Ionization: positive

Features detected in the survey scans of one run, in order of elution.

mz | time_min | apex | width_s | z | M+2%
445.317 | 16.88 | 3.1e1 | 8 | - | -
146.981 | 16.88 | 3.0e1 | 9 | - | -
605.417 | 16.88 | 2.7e1 | 6 | - | -
571.455 | 16.88 | 1.5e1 | 3 | - | -
487.354 | 16.89 | 2.9e1 | 5 | - | -
679.649 | 16.89 | 2.1e1 | 4 | - | -
569.568 | 16.89 | 2.1e1 | 5 | - | -
527.520 | 16.89 | 1.8e1 | 6 | - | -
577.540 | 16.90 | 3.9e1 | 3 | - | -
498.476 | 16.90 | 2.5e1 | 4 | - | -
637.632 | 16.90 | 2.2e1 | 5 | - | -
533.345 | 16.90 | 2.2e1 | 5 | - | -
529.426 | 16.90 | 1.7e1 | 5 | - | -
653.566 | 16.90 | 1.5e1 | 7 | - | -
659.475 | 16.90 | 1.5e1 | 5 | - | -
357.261 | 16.90 | 4.5e1 | 12 | - | -
562.520 | 16.90 | 3.9e1 | 6 | - | -
523.499 | 16.90 | 1.6e1 | 5 | - | -
731.561 | 16.90 | 1.1e1 | 5 | - | -
576.536 | 16.91 | 5.0e1 | 12 | - | -
401.285 | 16.91 | 4.4e1 | 6 | - | -
581.565 | 16.91 | 4.1e1 | 6 | - | -
605.582 | 16.91 | 3.5e1 | 6 | - | -
313.232 | 16.91 | 3.0e1 | 10 | - | -
575.522 | 16.91 | 2.8e1 | 4 | - | -
708.512 | 16.91 | 2.3e1 | 6 | - | -
625.654 | 16.91 | 1.7e1 | 6 | - | -
703.527 | 16.92 | 2.1e1 | 10 | - | -
660.637 | 16.93 | 4.3e1 | 6 | - | -
617.576 | 16.93 | 2.3e1 | 5 | - | -
494.456 | 16.93 | 2.1e1 | 6 | - | -
394.299 | 16.93 | 1.5e1 | 4 | - | -
386.293 | 16.93 | 1.2e1 | 6 | - | -
336.310 | 16.93 | 1.2e1 | 4 | - | -
663.479 | 16.94 | 3.7e1 | 6 | - | -
548.513 | 16.94 | 3.4e1 | 11 | - | -
675.639 | 16.94 | 2.6e1 | 5 | - | -
629.581 | 16.94 | 2.5e1 | 6 | - | -
583.597 | 16.94 | 2.5e1 | 6 | - | -
556.569 | 16.94 | 1.7e1 | 4 | - | -
